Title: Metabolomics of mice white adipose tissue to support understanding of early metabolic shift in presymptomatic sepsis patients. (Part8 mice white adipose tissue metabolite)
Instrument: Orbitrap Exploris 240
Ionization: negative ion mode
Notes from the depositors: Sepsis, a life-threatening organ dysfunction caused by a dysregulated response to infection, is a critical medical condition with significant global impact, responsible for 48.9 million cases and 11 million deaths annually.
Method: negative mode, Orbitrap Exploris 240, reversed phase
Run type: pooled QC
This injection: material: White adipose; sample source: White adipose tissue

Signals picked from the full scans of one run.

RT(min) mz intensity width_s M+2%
7.29 243.036 1.0e5 3 -
7.29 332.020 8.5e4 3 -
7.29 209.079 8.0e4 3 -
7.29 277.016 7.5e4 3 -
7.29 287.023 7.0e4 3 -
7.29 337.961 5.2e4 4 -
7.29 355.010 4.6e4 3 -
7.29 276.994 4.3e4 3 -
7.29 328.026 4.3e4 3 -
7.29 352.933 4.1e4 3 -
7.30 281.051 3.2e4 3 -
7.30 353.013 3.2e4 5 -
7.32 348.051 1.3e5 3 -
7.32 338.023 9.6e4 3 -
7.32 255.070 5.7e4 3 -
7.33 271.166 6.1e4 3 -
7.33 362.031 5.1e4 4 -
7.34 145.087 8.1e4 5 -
7.34 717.395 6.9e4 3 -
7.35 303.145 6.1e4 3 -
7.35 301.006 3.2e4 8 -
7.36 214.145 2.0e5 3 -
7.36 415.954 1.1e5 3 -
7.36 431.030 8.0e4 3 -
7.36 300.026 7.1e4 4 -
7.36 301.023 5.0e4 5 -
7.39 357.196 1.2e5 3 -
7.39 255.062 9.3e4 3 -
7.39 371.255 7.1e4 3 -
7.39 253.051 6.5e4 3 -
7.39 102.934 6.1e4 7 -
7.39 199.098 3.8e4 11 -
7.40 224.027 1.9e5 3 -
7.40 225.025 1.7e5 3 -
7.40 242.038 5.8e4 3 -
7.40 365.904 3.2e4 3 -
7.41 287.198 1.7e5 3 -
7.41 357.966 1.4e5 3 -
7.41 739.423 1.3e5 3 -
7.41 625.430 1.1e5 3 -
7.41 688.426 8.9e4 3 -
7.41 383.965 8.2e4 3 -
7.41 661.407 7.9e4 3 -
7.41 398.939 7.6e4 3 -
7.41 671.435 7.6e4 3 -
7.46 239.990 4.0e4 3 -
7.46 313.112 3.4e4 3 -
7.47 152.035 3.9e4 3 -
7.49 191.932 3.2e4 25 -
7.50 165.979 1.3e5 3 -
7.50 133.907 4.8e4 15 -
7.50 159.103 4.4e4 3 -
7.51 168.103 6.6e4 3 -
7.53 435.958 1.1e5 3 -
7.54 190.949 1.0e5 3 -
7.54 185.118 7.3e4 3 -
7.55 228.160 2.0e5 3 -
7.55 188.951 1.2e5 3 -
7.55 144.962 9.8e4 3 -
7.55 294.065 8.5e4 3 -
7.55 371.849 3.5e4 7 -
7.57 316.875 8.5e4 89 -
7.57 223.901 7.6e4 12 -
7.57 102.934 5.2e4 12 -
7.58 134.987 2.0e5 3 -
7.58 152.035 8.6e4 3 -
7.58 417.213 5.4e4 3 -
7.58 464.803 5.2e4 80 -
7.60 219.951 4.7e4 19 -
7.60 171.947 3.4e4 33 -
7.61 133.907 7.4e4 5 -
7.61 147.947 4.2e4 14 -
7.61 174.926 4.2e4 10 -
7.61 395.892 3.3e4 10 -
7.62 102.933 5.5e4 4 -
7.63 219.951 5.1e4 5 -
7.64 399.977 2.0e5 10 -
7.64 389.948 8.8e4 10 -
7.64 221.082 6.1e4 3 -
7.65 511.819 3.3e4 20 -
7.66 530.792 4.3e4 28 -
7.66 178.904 3.7e4 40 -
7.67 299.198 1.5e5 3 -
7.67 431.229 1.1e5 3 -
7.67 101.981 5.8e4 39 -
7.69 489.973 6.8e4 9 -
7.69 102.934 6.3e4 7 -
7.69 127.942 4.2e4 15 -
7.70 329.085 8.3e4 3 -
7.70 318.872 3.4e4 21 -
7.71 462.877 9.4e4 81 -
7.71 342.854 4.5e4 78 -
7.71 538.826 4.2e4 13 -
7.71 446.906 3.4e4 18 -
7.72 377.070 1.1e5 2 -
7.72 423.076 7.5e4 3 -
7.72 249.113 7.3e4 3 -
7.72 366.054 6.9e4 2 -
7.72 173.118 5.9e4 5 -
7.72 283.101 4.3e4 3 -
7.72 199.887 4.2e4 15 -
7.73 387.099 2.1e5 3 -
7.73 298.047 2.0e5 3 -
7.73 299.044 1.3e5 4 -
7.73 481.962 1.2e5 4 -
7.73 199.134 1.1e5 3 -
7.73 457.982 1.0e5 4 -
7.73 315.058 9.2e4 4 -
7.73 223.028 7.6e4 5 -
7.73 385.021 6.1e4 3 -
7.73 440.042 5.8e4 3 -
7.73 198.932 4.8e4 58 -
7.73 248.922 4.3e4 7 -
7.73 297.925 3.9e4 19 -
7.73 265.148 3.8e4 28 -
7.74 411.979 2.1e5 3 -
7.74 281.027 1.4e5 3 -
7.74 429.051 1.1e5 4 -
7.74 368.977 6.6e4 4 -
7.74 541.824 4.7e4 52 -
7.74 556.720 3.7e4 40 -
7.74 326.188 3.6e4 13 -
7.74 410.812 3.5e4 25 -
7.76 130.936 1.2e5 8 -
7.76 416.207 1.1e5 3 -
7.76 316.948 9.1e4 85 -
7.76 219.951 8.7e4 10 -
7.76 329.234 7.4e4 4 -
7.76 166.051 3.8e4 9 -
7.76 657.749 3.3e4 21 -
7.76 278.889 3.2e4 15 -
7.77 384.161 1.4e5 5 -
7.77 133.907 1.2e5 13 -
7.77 99.926 9.0e4 15 -
7.77 327.164 4.5e4 3 -
7.77 488.778 3.8e4 15 -
7.77 183.856 3.4e4 11 -
7.78 449.952 1.8e5 3 -
7.78 451.949 8.5e4 4 -
7.78 253.145 8.2e4 3 -
7.78 211.134 3.8e4 5 -
7.78 205.883 3.8e4 10 -
7.78 497.849 3.8e4 5 -
7.80 523.774 5.1e4 32 -
7.80 604.792 3.6e4 35 -
7.80 507.876 3.2e4 35 -
7.81 337.861 1.2e5 70 -
7.81 598.779 3.6e4 14 -
7.81 343.893 3.5e4 31 -
7.82 340.854 1.0e5 81 -
7.82 189.932 9.9e4 81 -
7.82 260.917 4.9e4 24 -
7.82 102.957 3.5e4 58 -
7.82 398.887 3.4e4 44 -
7.83 484.915 1.7e5 3 -
7.83 386.931 1.4e5 3 -
7.83 328.956 1.3e5 3 -
7.83 417.961 1.3e5 3 -
7.83 239.060 1.1e5 3 -
7.83 338.985 1.0e5 3 -
7.83 433.964 1.0e5 3 -
7.83 594.217 9.9e4 3 -
7.83 473.836 8.9e4 64 -
7.83 321.982 8.5e4 3 -
7.83 359.974 7.8e4 3 -
7.83 688.753 7.7e4 68 -
7.83 388.928 7.2e4 3 -
7.83 622.249 7.0e4 3 -
7.83 191.932 6.8e4 3 -
7.83 426.993 6.6e4 4 -
7.83 437.951 6.5e4 3 -
7.83 584.188 5.6e4 3 -
7.83 362.941 5.4e4 57 -
7.83 384.935 5.0e4 29 -
7.83 346.863 4.6e4 13 -
7.83 141.936 4.2e4 43 -
7.83 321.872 4.1e4 7 -
7.83 188.888 3.9e4 7 -
7.83 452.923 3.8e4 55 -
7.83 477.778 3.7e4 32 -
7.83 147.939 3.3e4 28 -
7.85 102.934 7.6e4 11 -
7.85 426.829 5.3e4 45 -
7.85 330.899 3.8e4 23 -
7.85 514.894 3.3e4 8 -
7.86 229.145 1.2e5 3 -
7.87 183.848 1.8e5 76 -
7.88 470.838 8.5e4 78 -
7.89 476.830 6.9e4 25 -
7.89 497.849 3.7e4 24 -
7.89 312.172 3.5e4 17 -
7.89 227.901 3.4e4 15 -
7.90 459.980 1.9e5 3 -
7.90 420.251 1.2e5 3 -
7.90 315.181 1.0e5 3 -
7.90 449.952 6.5e4 3 -
7.90 411.881 5.8e4 74 -
7.90 617.768 3.8e4 17 -
7.90 204.897 3.7e4 24 -
7.92 104.929 4.4e4 36 -
